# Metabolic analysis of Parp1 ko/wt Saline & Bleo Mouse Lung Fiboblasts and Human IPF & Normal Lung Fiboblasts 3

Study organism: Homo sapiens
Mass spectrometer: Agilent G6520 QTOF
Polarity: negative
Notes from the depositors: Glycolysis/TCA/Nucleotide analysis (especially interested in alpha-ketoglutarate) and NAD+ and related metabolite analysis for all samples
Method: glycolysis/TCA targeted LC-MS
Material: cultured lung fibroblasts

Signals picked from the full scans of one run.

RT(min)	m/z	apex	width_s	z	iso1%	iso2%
24.49	261.058	1.4e3	15	-	-	-
24.66	332.912	1.3e3	11	1	31	-
24.67	691.974	1.3e3	105	-	-	-
24.72	896.015	1.3e3	137	-	-	-
24.89	136.936	3.1e3	346	-	-	-
24.91	234.920	1.4e3	18	-	-	-
25.09	155.946	1.5e3	79	-	-	-
25.14	780.025	1.6e3	184	-	-	-
25.16	249.036	1.6e3	56	-	-	-
25.17	261.057	1.4e3	27	-	-	-
25.19	292.890	1.3e3	49	-	-	-
25.27	174.957	2.1e3	9	-	-	-
25.46	119.136	1.3e3	7	-	-	-
25.56	292.890	1.3e3	40	-	-	-
25.76	332.916	1.3e3	13	-	-	-
25.81	288.909	1.5e3	104	-	-	-
25.91	257.924	1.4e3	61	-	-	-
25.97	312.907	2.6e3	92	-	-	-
26.01	155.946	1.7e3	19	-	-	-
26.14	209.935	1.4e3	41	-	-	-
26.24	259.920	1.3e3	93	-	-	-
26.29	959.996	1.6e3	12	-	-	-
26.31	286.911	3.2e3	104	-	-	-
26.36	332.914	1.6e3	50	-	-	-
26.52	285.099	1.7e3	118	-	-	-
26.72	959.997	2.9e3	7	-	-	-
26.72	785.979	1.8e3	8	-	-	-
26.72	292.890	1.5e3	40	-	-	-
26.72	1176.235	1.5e3	42	-	-	-
26.76	173.957	3.2e3	169	-	-	-
26.76	285.096	1.4e3	13	-	-	-
26.77	154.946	1.2e4	356	-	-	-
26.79	249.037	2.1e3	85	-	-	-
26.81	691.974	1.4e3	27	-	-	-
26.81	343.071	1.4e3	19	-	-	-
26.87	172.957	2.3e4	404	-	-	-
27.09	281.248	1.5e3	42	1	31	-
27.16	235.180	2.2e3	60	-	-	-
27.17	311.167	8.1e3	43	1	23	-
27.19	256.235	4.4e3	225	1	14	-
27.19	1031.013	1.2e3	61	-	-	-
27.21	241.216	2.5e3	247	-	-	-
27.21	983.999	1.4e3	27	-	-	-
27.22	293.177	2.0e3	169	-	-	-
27.24	193.053	1.3e3	53	-	-	-
27.27	351.219	1.3e3	18	-	-	-
27.29	281.246	1.4e3	9	-	-	-
27.36	487.282	1.7e3	63	-	-	-
27.39	284.265	1.3e3	27	-	-	-
27.56	780.026	1.4e3	110	1	31	-
27.62	939.996	1.3e3	11	-	-	-
27.72	210.931	3.4e3	165	-	-	-
27.72	983.993	1.2e3	8	-	-	-
27.92	208.071	1.5e3	85	-	-	-
27.96	1031.014	1.3e3	107	-	-	-
27.97	288.908	1.2e3	155	-	-	-
28.01	235.178	1.7e3	13	-	-	-
28.09	227.200	1.3e3	16	-	-	-
28.11	984.003	1.4e3	65	-	-	-
28.17	193.054	1.7e3	64	-	-	-
28.37	116.970	1.4e3	67	-	-	-
28.51	171.137	1.4e3	95	-	-	-
28.56	235.180	1.9e3	137	-	-	-
28.61	193.051	1.7e3	26	-	-	-
28.64	261.056	2.9e3	146	-	-	-
28.67	785.976	2.1e3	5	-	-	-
28.76	263.053	1.3e3	78	-	-	-
28.84	258.920	1.7e3	98	-	-	-
28.94	176.042	1.3e3	7	-	-	-
28.96	194.905	2.5e3	266	-	-	-
28.99	193.054	1.7e3	24	-	-	-
29.02	284.268	1.2e3	14	-	-	-
29.04	755.982	1.5e3	70	-	-	-
29.24	785.978	2.4e3	6	-	-	-
29.24	983.997	1.9e3	52	-	-	-
29.24	116.970	1.4e3	24	-	-	-
29.24	305.019	1.2e3	10	-	-	-
29.27	248.043	1.4e3	90	-	-	-
29.29	143.107	1.3e3	97	-	-	-
29.36	984.003	1.9e3	7	1	34	-
29.37	959.990	2.6e3	15	-	-	-
29.49	116.971	1.3e3	19	-	-	-
29.64	253.218	1.3e3	6	-	-	-
29.67	136.890	1.4e3	65	-	-	-
29.74	248.042	1.6e3	80	-	-	-
29.77	263.052	1.3e3	35	-	-	-
29.84	210.931	2.5e3	198	-	-	-
29.87	281.248	1.4e3	136	-	-	-
29.97	208.070	1.5e3	41	-	-	-
30.04	193.053	1.9e3	77	-	-	-
30.09	253.216	1.3e3	76	-	-	-
30.21	210.929	2.1e3	10	-	-	-
30.22	171.137	1.4e3	12	-	-	-
30.22	208.069	1.2e3	6	-	-	-
30.27	143.106	1.3e3	53	-	-	-
30.34	227.201	1.7e3	191	-	-	-
30.42	785.979	6.1e3	7	-	-	-
30.42	706.993	2.9e3	159	-	-	-
30.42	935.966	1.7e3	8	-	-	-
30.42	281.248	1.7e3	55	-	-	-
